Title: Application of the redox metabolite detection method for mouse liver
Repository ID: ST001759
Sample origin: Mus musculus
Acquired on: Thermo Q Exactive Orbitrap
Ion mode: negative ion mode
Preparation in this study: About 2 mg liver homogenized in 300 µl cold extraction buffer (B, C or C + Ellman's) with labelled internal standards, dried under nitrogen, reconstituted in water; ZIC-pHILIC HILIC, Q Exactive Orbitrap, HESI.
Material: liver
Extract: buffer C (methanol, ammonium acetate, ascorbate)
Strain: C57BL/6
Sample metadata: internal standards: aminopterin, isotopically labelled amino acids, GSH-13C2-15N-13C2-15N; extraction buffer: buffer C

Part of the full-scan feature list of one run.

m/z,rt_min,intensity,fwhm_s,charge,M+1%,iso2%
250.145,9.12,1.3e5,4,-,-,-
374.053,9.12,1.1e5,4,-,-,-
389.014,9.12,9.4e4,4,-,-,-
237.125,9.12,8.3e4,4,-,-,-
447.025,9.12,7.2e4,4,-,-,-
86.001,9.14,1.8e5,19,-,-,-
376.041,9.14,1.5e5,6,-,-,-
227.071,9.14,1.1e5,3,-,-,-
392.052,9.14,1.1e5,4,-,-,-
239.059,9.14,1.0e5,7,-,-,-
269.249,9.14,8.6e4,7,-,-,-
297.153,9.14,7.5e4,4,-,-,-
235.122,9.16,8.7e4,4,-,-,-
253.057,9.16,8.3e4,4,-,-,-
418.001,9.16,7.9e4,4,1,6,-
390.048,9.16,7.4e4,4,-,-,-
488.205,9.16,7.4e4,4,-,-,-
278.002,9.16,7.4e4,7,-,-,-
277.144,9.16,7.1e4,4,-,-,-
626.064,9.18,4.0e4,16,-,-,-
411.983,9.19,8.4e4,4,-,-,-
286.978,9.19,7.1e4,6,-,-,-
369.057,9.19,5.9e4,4,-,-,-
391.032,9.21,9.8e4,6,-,-,-
235.170,9.21,1.2e5,38,-,-,-
380.073,9.21,1.2e5,12,-,-,-
223.028,9.21,1.0e5,7,-,-,-
273.000,9.21,9.8e4,11,-,-,-
646.050,9.21,8.9e4,13,-,-,-
550.068,9.21,7.7e4,6,-,-,-
250.026,9.21,7.3e4,4,-,-,-
299.100,9.21,5.8e4,7,-,-,-
349.059,9.21,5.2e4,3,-,-,-
303.039,9.21,5.2e4,4,-,-,-
267.072,9.24,1.5e5,15,-,-,-
125.024,9.24,8.9e4,22,-,-,-
102.020,9.24,7.1e4,4,-,-,-
319.048,9.24,6.5e4,4,-,-,-
254.698,9.24,6.4e4,9,-,-,-
325.125,9.24,6.3e4,4,-,-,-
618.070,9.24,5.5e4,4,-,-,-
340.204,9.24,4.2e4,4,-,-,-
88.004,9.26,1.0e5,12,-,-,-
116.072,9.26,8.1e4,12,-,-,-
161.009,9.26,7.3e4,97,-,-,-
73.568,9.26,6.5e4,10,-,-,-
242.221,9.26,6.5e4,4,-,-,-
253.057,9.26,6.1e4,4,-,-,-
267.233,9.26,5.0e4,7,-,-,-
250.145,9.26,4.7e4,6,-,-,-
254.034,9.26,4.1e4,6,-,-,-
277.144,9.26,3.6e4,4,-,-,-
254.221,9.26,3.5e4,4,-,-,-
297.244,9.26,3.1e4,4,-,-,-
437.074,9.26,3.1e4,4,-,-,-
146.059,9.29,1.2e5,9,-,-,-
128.055,9.29,8.9e4,6,-,-,-
292.058,9.29,8.7e4,10,-,-,-
130.015,9.29,7.3e4,16,-,-,-
543.015,9.29,7.1e4,3,-,-,-
272.007,9.29,6.0e4,6,-,-,-
228.205,9.29,5.9e4,3,-,-,-
665.070,9.29,4.5e4,4,-,-,-
225.186,9.29,3.1e4,4,-,-,-
408.011,9.29,3.0e4,4,-,-,-
459.326,9.29,2.7e4,4,-,-,-
396.019,9.29,2.5e4,25,-,-,-
115.040,9.31,1.6e5,344,-,-,-
109.041,9.31,9.8e4,13,-,-,-
164.000,9.31,8.0e4,12,-,-,-
175.043,9.31,7.5e4,10,-,-,-
249.149,9.31,6.7e4,7,-,-,-
146.025,9.31,5.4e4,446,-,-,-
122.033,9.31,5.0e4,6,-,-,-
374.070,9.31,3.8e4,5,-,-,-
498.041,9.31,2.6e4,3,-,-,-
484.055,9.31,2.4e4,4,-,-,-
244.986,9.31,2.2e4,6,-,-,-
335.096,9.31,2.0e4,4,-,-,-
664.109,9.33,1.2e5,12,1,15,-
339.057,9.33,7.5e4,12,-,-,-
163.025,9.34,1.7e5,21,-,-,-
278.998,9.34,1.7e5,20,-,-,-
196.054,9.34,1.6e5,16,-,-,-
123.902,9.34,1.2e5,16,-,-,-
343.076,9.34,9.0e4,10,-,-,-
372.087,9.34,7.5e4,7,1,9,-
144.067,9.34,7.3e4,12,-,-,-
349.042,9.34,7.3e4,3,-,-,-
392.065,9.34,6.5e4,7,-,-,-
175.052,9.34,6.3e4,7,-,-,-
319.048,9.34,6.0e4,6,-,-,-
105.936,9.34,5.4e4,42,-,-,-
113.036,9.34,5.3e4,12,-,-,-
347.043,9.34,4.9e4,7,-,-,-
469.018,9.34,4.8e4,7,-,-,-
298.047,9.34,4.4e4,4,-,-,-
114.936,9.34,4.3e4,9,-,-,-
107.050,9.34,4.2e4,13,-,-,-
305.052,9.34,4.2e4,4,-,-,-
